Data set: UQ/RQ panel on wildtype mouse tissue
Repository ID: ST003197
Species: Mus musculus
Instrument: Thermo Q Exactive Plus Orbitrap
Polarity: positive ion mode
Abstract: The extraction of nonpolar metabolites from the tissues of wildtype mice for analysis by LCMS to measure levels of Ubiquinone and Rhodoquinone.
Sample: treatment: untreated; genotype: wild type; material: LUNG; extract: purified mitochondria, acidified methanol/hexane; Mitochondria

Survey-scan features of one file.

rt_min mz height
5.51 694.680 3.5e4
5.51 810.566 2.8e4
5.51 977.721 2.1e4
5.51 693.457 1.9e4
5.51 736.693 1.7e4
5.51 703.533 1.5e4
5.51 744.656 1.5e4
5.52 972.782 4.5e4
5.52 908.815 2.9e4
5.52 696.658 2.8e4
5.52 827.713 2.5e4
5.52 806.763 2.1e4
5.52 766.729 2.0e4
5.52 797.711 1.8e4
5.52 982.269 1.6e4
5.53 655.495 4.7e4
5.53 930.802 2.9e4
5.53 726.455 2.6e4
5.53 848.793 2.5e4
5.53 981.649 2.3e4
5.53 776.734 1.9e4
5.53 749.543 1.7e4
5.53 775.728 1.5e4
5.54 884.703 5.6e4
5.54 852.746 3.8e4
5.54 905.783 3.6e4
5.54 660.493 3.0e4
5.54 948.781 2.7e4
5.54 748.553 2.6e4
5.54 792.597 2.6e4
5.54 927.760 2.6e4
5.54 714.595 2.6e4
5.54 934.822 2.5e4
5.54 723.497 2.5e4
5.54 601.459 2.1e4
5.54 680.672 1.9e4
5.54 794.742 1.8e4
5.54 982.670 1.5e4
5.55 928.791 2.8e4
5.55 932.793 2.7e4
5.55 839.748 2.0e4
5.55 793.590 2.0e4
5.56 778.744 1.8e4
5.56 826.728 1.5e4
5.57 678.677 5.2e4
5.57 683.634 3.2e4
5.57 976.766 1.8e4
5.57 819.597 1.7e4
5.57 776.751 1.7e4
5.58 835.582 4.2e4
5.58 952.732 3.0e4
5.58 953.724 2.0e4
5.58 933.795 1.7e4
5.58 786.593 1.5e4
5.58 735.539 1.4e4
5.58 697.660 1.4e4
5.59 876.783 4.2e4
5.59 834.591 4.1e4
5.59 811.598 2.6e4
5.59 882.736 2.5e4
5.60 817.607 5.6e4
5.60 748.719 2.6e4
5.60 818.751 2.3e4
5.60 838.611 2.0e4
5.60 903.772 1.6e4
5.61 821.654 4.4e4
5.61 818.588 3.8e4
5.61 856.735 1.8e4
5.61 699.607 1.7e4
5.62 769.633 2.4e4
5.62 879.609 2.1e4
5.62 605.411 1.8e4
5.62 617.466 1.5e4
5.63 837.615 4.2e4
5.63 851.745 2.5e4
5.63 997.809 1.6e4
5.64 848.667 5.7e4
5.64 764.683 4.4e4
5.64 957.659 4.0e4
5.64 931.641 3.6e4
5.64 976.731 2.6e4
5.64 785.591 2.5e4
5.64 770.623 1.6e4
5.64 861.494 1.6e4
5.64 879.764 1.5e4
5.64 787.621 1.4e4
5.64 759.579 1.4e4
5.65 850.766 3.8e4
5.65 810.546 2.7e4
5.65 690.672 2.6e4
5.65 991.717 2.3e4
5.65 629.608 1.8e4
5.65 996.812 1.6e4
5.66 887.709 4.4e4
5.66 975.743 4.0e4
5.67 867.778 5.9e4
5.67 622.656 3.0e4
5.67 940.791 2.7e4
5.67 943.713 2.6e4
5.67 876.800 2.5e4
5.67 744.583 2.0e4
5.67 738.677 1.6e4
5.67 849.780 1.4e4
5.67 799.718 1.4e4
5.68 814.641 1.8e4
5.68 677.476 1.7e4
5.68 651.562 1.5e4
5.69 939.749 3.7e4
5.69 834.727 3.3e4
5.69 907.776 2.7e4
5.69 776.578 2.2e4
5.69 825.729 2.1e4
5.69 810.718 1.6e4
5.69 903.760 1.6e4
5.69 781.708 1.5e4
5.69 858.766 1.4e4
5.69 780.713 1.4e4
5.70 621.443 4.1e4
5.70 601.530 4.0e4
5.70 616.465 3.6e4
5.70 638.647 2.4e4
5.70 750.726 2.3e4
5.71 924.779 5.7e4
5.71 646.653 5.7e4
5.71 840.782 4.3e4
5.71 860.736 2.3e4
5.71 855.734 2.2e4
5.71 755.697 2.1e4
5.71 824.741 1.9e4
5.71 674.648 1.7e4
5.71 694.672 1.6e4
5.71 605.521 1.6e4
5.71 606.539 1.4e4
5.72 845.729 6.2e4
5.72 913.727 5.2e4
5.72 792.596 3.8e4
5.72 968.695 3.3e4
5.72 857.774 3.3e4
5.72 907.790 2.5e4
5.72 813.645 1.7e4
5.72 727.458 1.5e4
5.72 763.552 1.4e4
5.73 942.829 2.6e4
5.73 808.736 2.0e4
5.73 797.717 1.6e4
5.73 777.577 1.6e4
5.74 661.511 1.8e4
5.76 937.725 4.4e4
5.76 980.737 2.9e4
5.76 695.441 2.9e4
5.76 762.560 2.1e4
5.76 776.752 1.9e4
5.76 724.518 1.4e4
5.77 909.688 5.6e4
5.77 972.809 3.7e4
5.78 675.666 4.6e4
5.78 679.464 4.1e4
5.78 623.385 2.2e4
5.78 850.776 1.9e4
5.78 879.598 1.7e4
5.78 731.495 1.6e4
5.78 994.739 1.5e4
5.79 697.650 5.1e4
5.79 972.819 3.4e4
5.79 884.763 1.7e4
5.80 720.729 3.4e4
5.80 793.600 2.8e4
5.80 617.501 2.1e4
5.80 977.753 1.6e4
5.81 883.783 3.1e4
5.81 631.543 2.3e4
5.81 673.523 2.1e4
5.81 619.422 1.7e4
5.81 797.543 1.7e4
5.81 764.723 1.6e4
5.82 913.721 4.1e4
5.82 861.700 2.3e4
5.82 787.625 1.8e4
5.82 699.550 1.6e4
5.82 790.579 1.6e4
5.82 747.545 1.5e4
5.83 830.741 2.7e4
5.83 792.754 2.2e4
5.84 856.743 5.9e4
5.84 882.765 4.7e4
5.84 838.764 3.2e4
5.84 796.528 3.1e4
5.84 788.612 2.9e4
5.84 762.737 2.3e4
5.84 738.544 1.9e4
5.84 976.827 1.9e4
5.84 727.584 1.4e4
5.84 670.421 1.4e4
5.85 972.802 2.8e4
5.85 687.406 2.1e4
5.85 707.483 1.5e4
5.85 748.729 1.5e4
5.86 610.624 4.1e4
5.86 635.464 3.2e4
5.86 621.630 2.5e4
5.86 605.407 2.1e4
5.86 629.501 2.0e4
5.86 993.707 1.8e4
5.86 834.600 1.6e4
5.86 923.289 1.5e4
5.87 950.818 2.6e4
5.87 776.573 2.0e4
5.87 674.519 1.5e4
5.88 974.816 2.7e4
5.88 746.559 2.5e4
5.88 932.837 2.3e4
5.88 631.541 2.2e4
5.88 638.655 1.9e4
5.88 794.613 1.8e4
5.88 751.521 1.8e4
5.88 619.429 1.6e4
5.89 817.456 4.3e4
5.89 983.673 3.6e4
5.89 767.530 2.1e4
5.90 885.698 5.6e4
5.90 944.691 5.3e4
5.90 614.486 3.6e4
5.90 810.546 3.1e4
5.90 970.706 3.0e4
5.90 939.748 2.6e4
5.90 687.388 2.3e4
5.90 757.464 1.9e4
5.90 879.588 1.7e4
5.90 976.806 1.7e4
5.90 706.521 1.5e4
5.90 647.493 1.4e4
5.91 753.513 2.9e4
5.91 881.780 2.9e4
5.91 748.551 2.8e4
5.91 904.815 2.6e4
5.91 791.555 2.2e4
5.91 649.435 1.8e4
5.91 855.753 1.7e4
5.91 764.555 1.5e4
5.92 886.721 3.2e4
5.92 883.749 2.7e4
5.92 622.645 2.0e4
5.92 751.534 1.7e4
5.93 909.782 3.8e4
5.93 929.713 2.6e4
5.93 934.829 2.1e4
5.93 689.524 2.1e4
5.93 724.520 1.6e4
5.94 908.791 2.9e4
5.94 914.754 2.8e4
5.94 772.619 1.7e4
5.95 914.734 2.7e4
5.95 635.458 2.6e4
5.95 862.667 2.1e4
5.95 731.508 1.4e4
5.96 665.583 2.9e4
5.96 881.630 1.7e4
5.96 622.416 1.4e4
5.97 879.761 4.0e4
5.97 887.725 1.8e4
5.97 707.702 1.4e4
5.98 827.728 2.2e4
5.98 854.739 2.1e4
5.98 936.678 1.8e4
5.98 882.766 1.5e4
5.98 633.454 1.5e4
5.98 749.532 1.5e4
5.99 827.716 2.3e4
5.99 790.586 1.6e4
6.00 600.481 3.7e4
6.01 959.680 6.0e4
6.01 900.792 5.7e4
6.01 907.646 4.1e4
6.01 874.788 3.5e4
6.01 710.505 2.6e4
6.01 703.415 2.6e4
6.01 631.553 2.2e4
6.01 821.745 2.2e4
6.01 677.483 2.1e4
6.01 727.465 2.1e4
6.01 832.634 1.7e4
6.01 854.585 1.6e4
6.01 859.682 1.5e4
6.01 819.591 1.4e4
6.02 621.434 4.1e4
6.02 669.423 3.9e4
6.02 793.587 2.1e4
6.02 794.740 2.1e4
6.02 884.704 1.8e4
6.02 626.395 1.8e4
6.02 858.662 1.7e4
6.03 911.707 3.6e4
6.03 916.815 3.3e4
6.03 713.442 3.1e4
6.03 645.504 2.3e4
6.03 835.582 2.2e4
6.03 649.434 2.1e4
6.03 721.498 1.9e4
6.03 693.467 1.6e4
6.03 811.562 1.5e4
6.04 853.738 4.5e4
6.04 915.708 3.2e4
6.04 766.692 2.5e4
6.04 885.688 2.4e4
6.04 753.507 2.3e4
6.04 612.506 2.0e4
6.04 962.687 2.0e4
6.04 782.151 1.4e4
6.05 779.151 4.4e4
6.05 864.780 3.2e4
6.05 661.498 2.1e4
6.05 690.523 1.9e4
6.07 894.676 5.3e4
6.07 788.613 2.9e4
6.07 787.619 2.4e4
6.07 863.618 1.5e4
6.08 941.731 2.4e4
6.08 687.403 1.9e4
6.08 717.553 1.7e4
6.08 887.709 1.6e4
6.09 610.625 4.6e4
6.09 751.524 2.3e4
6.09 738.541 1.8e4
6.09 930.733 1.7e4
6.09 790.587 1.6e4
6.10 862.771 1.7e4
6.10 836.736 1.6e4
6.10 975.783 1.6e4
6.11 866.653 3.2e4
6.11 908.787 2.5e4
6.11 894.693 2.0e4
6.11 972.748 1.5e4
6.12 810.683 4.3e4
6.12 600.470 3.9e4
6.12 601.464 2.0e4
6.14 913.728 3.7e4
6.14 985.692 3.2e4
6.14 939.741 3.0e4
6.14 937.709 2.5e4
6.14 767.525 1.9e4
6.14 776.573 1.7e4
6.14 794.616 1.6e4
6.15 918.833 4.9e4
6.15 705.512 1.5e4
6.16 673.537 2.0e4
6.16 946.864 1.9e4
6.16 638.649 1.8e4
6.17 920.859 4.8e4
6.17 720.734 2.7e4
6.17 930.736 2.3e4
6.17 661.506 2.1e4
6.17 725.681 1.8e4
6.17 634.568 1.6e4
6.17 721.724 1.4e4
6.18 893.808 4.4e4
6.18 732.545 2.6e4
6.18 635.455 2.5e4
6.18 645.504 2.1e4
6.18 804.603 1.5e4
6.18 719.543 1.5e4
6.18 862.804 1.4e4
6.19 892.672 4.7e4
6.19 974.817 3.5e4
6.19 869.713 3.3e4
6.19 946.721 2.6e4
6.19 796.521 2.4e4
6.19 979.768 2.2e4
6.19 995.737 1.7e4
6.19 996.757 1.4e4
6.20 790.762 1.7e4
6.20 643.516 1.6e4
6.20 868.694 1.6e4
6.20 647.467 1.5e4
6.21 771.636 4.3e4
6.21 907.668 2.3e4
6.21 713.446 2.1e4
6.22 905.697 5.4e4
6.23 832.751 6.2e4
6.23 889.723 6.0e4
6.23 837.701 3.2e4
6.23 869.725 2.7e4
6.24 886.802 3.0e4
6.24 772.637 2.6e4
6.24 811.696 2.4e4
6.24 947.714 2.3e4
6.24 914.754 1.6e4
6.25 880.708 5.1e4
6.25 613.625 4.4e4
6.25 864.705 4.2e4
6.25 806.736 2.6e4
6.25 714.590 2.5e4
6.25 793.597 2.5e4
6.25 631.543 2.5e4
6.25 907.680 2.4e4
6.25 960.693 2.0e4
6.25 912.795 1.6e4
6.25 682.614 1.4e4
6.27 915.715 2.0e4
6.27 731.496 1.8e4
6.27 645.494 1.5e4
